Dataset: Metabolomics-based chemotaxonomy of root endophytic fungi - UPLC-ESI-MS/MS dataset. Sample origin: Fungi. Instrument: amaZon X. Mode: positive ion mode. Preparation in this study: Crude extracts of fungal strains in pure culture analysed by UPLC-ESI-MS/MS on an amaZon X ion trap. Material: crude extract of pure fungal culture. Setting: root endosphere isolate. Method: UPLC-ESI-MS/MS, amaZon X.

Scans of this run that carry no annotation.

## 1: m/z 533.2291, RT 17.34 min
195.0485 47
196.0542 8
207.1073 5
251.1090 28
339.2573 12
340.2067 5
349.1450 22
350.1257 6
419.2881 6
459.2753 4
467.1408 4
489.3432 4
504.3949 7
513.3330 12
514.2469 6
515.2705 6
516.3135 5
531.3331 100

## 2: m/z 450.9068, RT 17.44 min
134.0904 25
135.1342 20
190.1307 100
191.0825 19
194.0730 21
210.1134 22
239.0654 19
250.1266 14
306.1478 41
307.0458 15
307.2281 21
312.3775 54
322.2267 92
323.0945 30
364.2040 15
378.3605 31
379.3126 26
403.2560 13

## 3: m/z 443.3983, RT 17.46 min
226.9107 14
260.0531 9
261.0752 100
262.0742 24
306.8148 40
308.8090 23
334.3038 10
343.1046 12
371.3175 17
385.1866 11
397.3308 9
399.3364 13
423.4104 20
424.1290 11
425.0917 8
425.3378 21
426.3418 15
427.2957 14

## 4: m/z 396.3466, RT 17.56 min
134.0882 39
142.9599 13
269.1793 12
284.2592 12
302.2071 9
311.1816 15
322.3133 10
323.2370 37
324.2739 9
327.0387 9
340.3539 100
341.2825 29
348.1633 11
349.1516 8
349.3369 8
377.2127 21
380.3080 8
394.2972 26

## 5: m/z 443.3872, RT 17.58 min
190.9441 10
226.8718 24
261.0779 89
306.7887 100
308.7902 13
311.2936 19
317.1063 14
329.1554 11
373.2047 10
374.8105 26
397.3235 14
399.1896 13
415.2944 11
423.2387 11
424.4005 18
425.2806 28
426.4048 13
441.3105 27

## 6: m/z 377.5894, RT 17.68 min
157.0465 8
183.1105 10
211.1924 6
213.0707 7
223.1244 9
225.1146 10
227.0895 6
237.1520 9
251.1392 41
252.1429 13
253.2036 33
269.1873 9
283.2150 15
293.1994 100
294.2009 24
297.2551 13
307.2336 23
311.0504 8

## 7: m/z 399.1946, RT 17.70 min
217.1073 67
256.1600 26
260.1783 36
275.3051 36
278.0507 42
286.1164 27
296.2180 57
311.2281 41
312.0718 30
314.2985 32
327.3527 100
339.2911 88
339.7456 26
351.1145 36
369.1270 30
379.1221 49
380.3799 83
397.2900 27

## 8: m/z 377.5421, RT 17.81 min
145.1015 9
185.0542 7
195.1446 12
227.1592 10
237.0792 10
239.1323 8
251.1261 42
253.1192 25
265.1456 10
269.1619 10
279.1692 10
283.1824 25
293.1921 100
294.1868 8
307.1655 14
308.7972 18
335.1752 10
358.2494 8

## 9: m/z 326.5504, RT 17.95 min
121.0999 7
184.1557 8
186.2012 100
187.2248 27
188.8839 7
204.1801 5
211.9843 6
229.0531 8
232.9785 32
278.8573 9
298.1467 7
301.7828 14
302.9733 8
303.7422 9
309.2014 8
314.1791 5
319.8753 6
321.7146 5

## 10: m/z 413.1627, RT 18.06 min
159.1290 29
173.1537 17
255.1361 18
273.1267 20
283.2555 21
297.2758 18
301.1411 18
351.1547 18
383.2248 20
390.7003 23
392.2578 42
393.2363 29
393.4314 17
394.2514 18
395.3261 100
396.3492 23
400.9433 24
406.6576 20

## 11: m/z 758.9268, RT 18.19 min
476.2209 36
502.2648 30
555.4595 28
575.4987 41
664.3188 94
665.3354 100
710.4120 44
711.4144 70
714.2922 28
716.1595 28
720.5996 30
721.0655 45
736.2679 29
738.9027 39
739.3541 52
739.6240 35
740.5078 46
757.4035 28

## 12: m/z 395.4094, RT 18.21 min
134.1156 46
251.1289 20
267.1197 23
268.1240 100
269.1356 55
283.2771 21
293.2590 14
311.2072 68
322.2358 41
323.2073 26
336.1863 16
337.2902 12
351.0401 17
372.2659 15
372.7906 13
373.9505 20
375.2889 28
377.2828 48

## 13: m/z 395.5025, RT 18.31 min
134.0919 52
199.0911 14
251.2249 21
267.0649 26
268.1487 100
269.1948 54
293.1077 15
311.1954 28
322.3400 33
323.2639 29
335.1414 30
335.3266 16
351.2220 48
375.1935 26
376.3275 18
377.2440 37
378.2044 15
387.7375 15

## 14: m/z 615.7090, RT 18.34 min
335.2678 20
337.1769 14
339.2266 13
415.2363 10
505.4310 9
517.2832 10
523.4581 23
524.4536 10
531.3991 9
541.4966 31
542.5167 12
561.4565 13
588.6195 12
596.2291 13
596.4895 16
597.0338 11
597.4637 100
598.4230 59

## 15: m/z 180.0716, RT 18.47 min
119.9017 19
120.0825 24
148.0212 8
153.0304 54
155.8624 18
156.0536 6
159.8863 100
160.8734 12
161.8969 13
169.0530 15
177.8049 12

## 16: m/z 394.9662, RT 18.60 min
134.0354 26
199.1243 18
227.1037 17
267.2151 32
268.1203 100
269.1221 62
281.1997 16
322.2342 33
323.1488 16
334.0987 19
335.1365 82
351.2281 27
352.0588 21
370.0506 16
370.8388 23
375.2161 16
376.1230 18
376.3923 33

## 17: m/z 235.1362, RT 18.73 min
144.1105 19
147.0841 59
157.1347 23
159.1034 90
161.0599 19
175.0821 77
176.0545 33
179.0915 21
185.0592 26
189.1089 100
191.0467 90
191.2253 19
193.1561 20
203.0748 88
205.0235 95
207.1206 32
216.9368 46
217.1139 23

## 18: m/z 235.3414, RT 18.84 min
131.1029 22
144.0859 11
147.0928 17
157.0603 34
159.0951 100
175.1129 41
176.1296 37
179.0950 12
185.0787 44
189.0599 50
191.0991 73
193.0776 10
203.0279 63
205.0305 75
206.0313 12
207.0789 39
216.9904 17
217.9024 13

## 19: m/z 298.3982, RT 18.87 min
153.0219 3
180.0434 45
181.0434 7
182.0703 3
199.9194 5
227.1825 2
262.1413 4
273.7839 3
279.0818 6
280.0822 100
281.1448 4

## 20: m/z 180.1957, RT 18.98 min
152.9976 10
158.9945 9
159.9209 100
160.9454 23
163.0214 6
177.9606 8

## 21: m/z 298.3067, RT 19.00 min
153.0257 3
180.0186 66
181.0586 3
182.0835 4
199.9320 2
252.0961 2
273.7371 2
279.0594 4
280.0659 100
281.0580 6

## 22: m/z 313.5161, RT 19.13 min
109.0800 100
123.1376 97
137.1144 49
141.1156 29
149.1463 41
186.1468 29
220.0224 31
221.2092 27
226.1468 37
254.9907 28
256.1847 68
257.1783 77
268.9910 27
276.9613 25
296.0063 35
297.3344 30
297.7531 27
299.1780 34

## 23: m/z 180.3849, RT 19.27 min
117.1435 8
120.1222 31
123.0530 7
148.0288 7
153.0213 47
156.0191 12
158.9627 91
159.8545 100
160.8070 56
165.9883 33

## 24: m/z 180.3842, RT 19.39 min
107.0844 13
120.0738 30
121.0198 19
122.9274 9
137.9139 4
138.1273 6
139.8609 2
148.0221 45
149.9593 19
151.9585 9
152.9944 100
158.8922 47
159.9574 20
160.8604 66
161.1094 15
161.8372 23
163.8739 8

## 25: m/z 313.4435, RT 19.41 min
109.0921 29
123.0278 54
145.1621 52
157.0211 16
172.1779 18
180.0219 20
195.0211 15
214.9904 19
236.0528 13
238.2094 14
242.1201 17
253.2094 16
255.2718 16
257.1959 100
283.8344 19
295.0548 38
295.7721 16
298.0219 32
